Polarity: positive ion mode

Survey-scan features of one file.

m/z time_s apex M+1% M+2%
618.546 912 3.4e1 - -
111.703 912 1.4e1 - -
529.219 913 6.3e1 - -
539.148 913 3.7e1 - -
101.014 913 3.5e1 - -
662.616 913 3.2e1 - -
638.603 913 2.7e1 - -
537.490 913 2.4e1 - -
101.972 913 1.5e1 - -
620.572 913 4.7e1 - -
562.499 913 4.5e1 - -
602.523 913 3.3e1 - -
484.448 913 2.7e1 - -
554.392 913 2.7e1 - -
614.514 913 1.9e1 - -
927.170 913 1.6e1 - -
574.493 914 4.3e1 - -
512.493 914 4.0e1 - -
641.087 914 1.8e1 - -
603.363 914 1.7e1 - -
113.969 914 1.6e1 - -
538.160 914 1.5e1 - -
144.985 914 5.4e1 - -
508.457 914 4.5e1 - -
673.605 914 1.8e1 - -
629.124 914 1.6e1 - -
590.200 915 4.9e1 - -
524.492 915 4.6e1 - -
624.582 915 3.5e1 - -
498.472 915 3.2e1 38 -
619.551 915 2.6e1 - -
547.460 915 2.1e1 - -
709.068 915 1.6e1 - -
284.900 915 4.2e1 - -
453.755 915 3.4e1 - -
651.615 915 2.3e1 - -
100.017 916 6.4e1 - -
596.557 916 4.2e1 - -
101.512 916 4.0e1 - -
142.990 916 3.9e1 - -
634.589 916 3.7e1 - -
692.640 916 2.8e1 - -
114.018 916 2.6e1 - -
591.510 916 2.5e1 - -
579.531 916 2.5e1 - -
580.176 916 2.3e1 - -
470.438 916 1.8e1 - -
794.526 916 6.4e1 - -
471.293 916 6.4e1 - -
182.964 916 5.3e1 - -
485.264 916 4.8e1 - -
532.454 916 3.5e1 - -
511.461 916 2.7e1 - -
794.513 917 6.6e1 67 -
538.501 917 5.3e1 - -
395.177 917 2.4e1 - -
243.876 917 6.4e1 - -
592.539 917 5.2e1 - -
618.555 917 4.3e1 - -
546.469 917 3.7e1 - -
609.569 917 2.5e1 - -
539.495 917 2.3e1 - -
555.144 918 5.6e1 - -
510.460 918 4.7e1 - -
568.542 918 4.7e1 - -
570.156 918 4.4e1 - -
546.460 918 4.3e1 - -
467.245 918 3.9e1 - -
563.492 918 2.6e1 - -
967.480 918 1.9e1 - -
423.287 918 8.0e1 - -
583.173 918 6.0e1 - -
615.213 918 5.7e1 - -
584.171 918 5.1e1 - -
556.142 918 4.9e1 - -
543.172 918 4.6e1 - -
622.582 918 4.3e1 - -
463.273 918 4.2e1 - -
650.611 918 3.5e1 - -
355.059 918 3.4e1 - -
623.586 918 2.9e1 - -
532.440 918 2.6e1 - -
100.963 918 2.5e1 - -
357.279 918 2.2e1 - -
706.657 918 2.2e1 - -
615.458 919 4.8e1 - -
606.553 919 4.6e1 - -
520.468 919 3.3e1 - -
549.486 919 3.0e1 - -
599.368 919 2.9e1 - -
967.493 919 2.6e1 - -
633.555 919 2.4e1 - -
628.526 919 2.6e1 - -
686.595 919 2.0e1 - -
447.230 919 1.8e1 - -
539.160 920 4.1e1 - -
560.474 920 4.0e1 - -
142.993 920 3.5e1 - -
270.274 920 3.2e1 - -
117.966 920 2.7e1 - -
484.466 920 2.5e1 - -
550.504 920 6.3e1 - -
427.278 920 6.2e1 - -
522.469 920 5.9e1 - -
576.506 920 5.3e1 - -
529.209 920 4.9e1 - -
505.222 920 4.7e1 - -
608.571 920 4.5e1 - -
604.536 920 4.1e1 47 -
636.604 920 4.0e1 - -
660.596 920 3.3e1 - -
302.963 920 2.5e1 - -
509.237 920 2.5e1 - -
530.223 920 2.4e1 - -
661.587 920 2.3e1 - -
422.332 920 2.1e1 - -
167.987 920 1.8e1 - -
504.434 920 1.5e1 - -
510.471 921 4.4e1 - -
624.595 921 3.3e1 - -
245.872 921 3.3e1 - -
593.546 921 2.8e1 - -
527.503 921 2.4e1 - -
600.386 921 2.4e1 - -
572.476 921 3.3e1 - -
531.235 921 2.5e1 - -
611.591 921 2.0e1 - -
544.452 921 1.8e1 - -
685.597 921 1.5e1 - -
596.568 922 4.0e1 - -
676.621 922 3.6e1 - -
635.590 922 3.4e1 - -
662.599 922 3.1e1 - -
682.604 922 2.6e1 - -
146.980 922 2.3e1 - -
580.159 922 2.1e1 - -
428.273 922 1.9e1 - -
550.496 922 7.7e1 - -
529.221 922 5.5e1 - -
536.492 922 5.4e1 - -
674.613 922 3.8e1 - -
553.516 922 3.7e1 - -
591.220 922 3.5e1 - -
690.630 922 3.0e1 - -
693.562 922 2.5e1 - -
575.492 922 2.2e1 - -
600.510 923 2.3e1 - -
466.401 923 1.6e1 - -
496.455 923 3.9e1 - -
314.262 923 3.8e1 - -
245.879 923 3.3e1 - -
644.564 923 3.0e1 - -
609.557 923 3.0e1 - -
617.541 923 2.5e1 - -
539.500 923 2.3e1 - -
588.512 924 4.9e1 - -
512.488 924 4.1e1 - -
567.520 924 2.5e1 - -
138.978 924 2.4e1 - -
518.443 924 2.3e1 - -
726.623 924 1.6e1 - -
582.553 924 5.1e1 - -
648.588 924 4.7e1 - -
602.532 924 3.8e1 - -
284.896 924 3.1e1 - -
732.677 924 1.9e1 - -
552.512 925 6.7e1 - -
610.568 925 4.8e1 - -
534.470 925 4.7e1 - -
567.531 925 2.6e1 - -
500.486 925 2.1e1 - -
706.634 925 2.1e1 - -
506.223 925 1.5e1 - -
508.247 925 7.0e1 - -
638.615 925 3.9e1 - -
577.505 925 3.2e1 - -
672.596 925 3.2e1 - -
492.421 925 2.2e1 - -
716.631 925 1.6e1 - -
478.411 925 1.5e1 - -
167.983 925 1.4e1 - -
524.480 926 6.0e1 49 -
186.981 926 5.4e1 - -
510.467 926 4.6e1 - -
560.483 926 3.9e1 - -
223.983 926 3.9e1 - -
165.991 926 3.6e1 - -
619.549 926 3.3e1 - -
525.478 926 2.8e1 - -
158.966 926 1.6e1 - -
548.482 926 6.1e1 - -
383.261 926 5.1e1 - -
145.955 926 4.2e1 - -
614.518 926 3.0e1 - -
114.021 926 2.0e1 - -
694.666 926 1.8e1 - -
508.239 927 6.1e1 - -
562.496 927 5.7e1 55 -
616.531 927 4.6e1 - -
546.464 927 3.6e1 - -
702.620 927 2.5e1 - -
467.252 927 2.4e1 - -
631.561 927 2.3e1 - -
927.165 927 2.3e1 - -
698.607 927 2.1e1 - -
612.497 927 1.9e1 - -
592.539 927 6.0e1 - -
632.568 927 4.8e1 - -
649.584 927 2.9e1 - -
498.459 927 2.7e1 - -
690.628 927 2.5e1 - -
675.609 927 1.6e1 - -
653.615 927 1.6e1 - -
513.501 927 1.6e1 - -
629.523 927 1.5e1 - -
145.959 928 5.2e1 - -
631.545 928 2.4e1 - -
497.452 928 1.9e1 - -
608.562 929 6.2e1 - -
566.533 929 6.1e1 - -
602.515 929 4.8e1 - -
574.499 929 4.4e1 - -
551.502 929 4.1e1 - -
508.457 929 4.1e1 - -
644.557 929 3.2e1 - -
427.289 929 3.0e1 - -
543.163 929 2.5e1 - -
535.469 929 2.3e1 - -
468.427 929 1.9e1 - -
660.587 929 4.2e1 - -
729.371 929 3.4e1 - -
652.624 929 2.7e1 - -
453.756 929 2.6e1 - -
691.652 929 2.2e1 - -
731.386 929 1.5e1 - -
566.525 930 7.1e1 - -
536.484 930 7.0e1 - -
182.963 930 5.0e1 - -
646.571 930 4.9e1 - -
561.478 930 2.8e1 - -
314.270 930 2.3e1 - -
601.505 930 1.9e1 - -
441.291 930 7.9e1 - -
334.299 930 6.5e1 - -
618.542 930 5.1e1 - -
652.611 930 4.4e1 - -
520.453 930 3.8e1 - -
565.516 930 3.4e1 - -
678.638 930 3.3e1 - -
532.446 930 2.9e1 - -
541.513 930 2.7e1 - -
563.505 930 2.6e1 - -
718.655 930 2.4e1 - -
494.781 930 1.7e1 - -
682.109 930 1.6e1 - -
594.548 931 5.4e1 - -
603.526 931 2.7e1 - -
609.565 931 3.4e1 - -
612.593 931 2.7e1 - -
547.469 931 2.2e1 - -
533.454 931 2.0e1 - -
570.451 931 1.7e1 - -
526.498 932 5.6e1 - -
623.579 932 3.4e1 - -
628.538 932 3.0e1 - -
383.255 932 2.7e1 - -
523.463 932 2.5e1 - -
964.528 932 1.5e1 - -
562.500 932 6.8e1 - -
576.507 932 5.7e1 - -
223.984 932 3.6e1 - -
670.572 932 2.5e1 - -
558.463 932 2.1e1 - -
243.876 933 6.2e1 - -
496.453 933 3.3e1 - -
637.585 933 2.8e1 - -
621.577 933 2.6e1 - -
527.494 933 2.6e1 - -
613.539 933 2.4e1 - -
521.460 933 2.3e1 - -
100.962 933 1.4e1 - -
658.575 933 4.1e1 - -
609.578 933 3.5e1 - -
589.502 933 2.8e1 - -
103.962 933 2.2e1 - -
511.476 933 2.0e1 - -
602.525 934 4.9e1 - -
534.466 934 4.8e1 - -
508.235 934 4.5e1 - -
505.216 934 3.4e1 - -
594.249 934 2.7e1 - -
532.455 934 2.6e1 - -
718.661 934 2.5e1 - -
684.603 934 2.3e1 - -
484.451 934 2.2e1 - -
680.639 934 2.2e1 - -
146.984 934 3.0e1 - -
484.457 934 2.7e1 - -
101.513 934 2.6e1 - -
555.541 934 2.5e1 - -
963.514 934 2.0e1 - -
704.658 934 1.9e1 - -
483.440 934 1.5e1 - -
594.557 935 6.7e1 - -
576.513 935 6.6e1 - -
593.230 935 5.9e1 - -
660.584 935 4.1e1 - -
593.532 935 3.4e1 - -
633.573 935 3.2e1 - -
666.627 935 3.1e1 - -
525.488 935 3.0e1 - -
245.879 935 2.3e1 - -
698.623 935 2.3e1 - -
518.441 935 2.2e1 - -
144.984 935 6.1e1 - -
617.376 935 5.2e1 - -
284.902 935 2.9e1 - -
542.522 935 2.3e1 - -
615.513 935 1.7e1 - -
608.572 936 6.6e1 - -
600.381 936 5.0e1 40 -
662.615 936 4.6e1 - -
621.560 936 3.7e1 - -
595.571 936 3.4e1 - -
612.601 936 1.8e1 - -
544.431 936 1.8e1 - -
550.499 937 8.3e1 - -
606.559 937 6.3e1 - -
618.553 937 6.1e1 - -
617.387 937 4.9e1 - -
588.516 937 4.8e1 60 -
631.565 937 2.8e1 - -
601.357 937 2.5e1 - -
671.589 937 2.0e1 - -
641.545 937 1.6e1 - -
636.591 937 6.4e1 - -
508.448 937 3.6e1 50 -
505.231 937 3.2e1 - -
223.984 937 3.2e1 - -
607.554 937 3.1e1 - -
541.182 937 2.5e1 - -
675.612 937 2.5e1 - -
651.617 937 2.4e1 - -
633.368 937 1.9e1 - -
593.539 938 4.5e1 - -
677.628 938 3.0e1 - -
963.517 938 1.6e1 - -
716.660 938 1.5e1 - -
636.607 938 5.6e1 - -
567.518 938 4.7e1 - -
617.544 938 3.7e1 - -
512.475 938 3.5e1 - -
688.628 938 3.0e1 - -
515.332 938 2.1e1 - -
103.961 938 1.7e1 - -
449.250 938 1.5e1 - -
527.510 938 1.5e1 - -
184.982 939 8.0e1 - -
591.499 939 6.5e1 - -
534.470 939 4.8e1 - -
520.450 939 4.0e1 - -
542.534 939 2.2e1 - -
470.442 939 1.8e1 - -
632.561 939 5.3e1 - -
494.433 939 3.3e1 - -
575.495 939 2.8e1 - -
573.476 939 2.4e1 - -
594.548 940 7.5e1 - -
145.958 940 4.0e1 - -
508.242 940 3.5e1 - -
427.270 940 2.4e1 - -
492.430 940 1.9e1 - -
182.193 940 1.7e1 - -
100.964 940 1.6e1 - -
655.534 940 1.4e1 - -
622.584 940 6.6e1 55 -
610.582 940 5.6e1 - -
646.590 940 5.1e1 - -
406.309 940 4.8e1 - -
510.461 940 4.5e1 - -
664.621 940 4.4e1 - -
581.551 940 3.8e1 - -
927.173 940 2.6e1 - -
547.470 940 2.6e1 - -
566.530 941 8.1e1 - -
591.488 941 6.9e1 - -
630.554 941 5.4e1 - -
413.242 941 3.4e1 - -
600.520 941 3.3e1 - -
482.437 941 2.7e1 - -
486.733 941 2.1e1 - -
245.872 941 2.1e1 - -
103.965 941 2.0e1 - -
662.597 941 5.4e1 - -
635.582 941 4.8e1 - -
621.575 941 3.6e1 - -
633.553 941 2.8e1 - -
588.505 942 6.1e1 - -
632.568 942 6.0e1 - -
498.473 942 3.2e1 - -
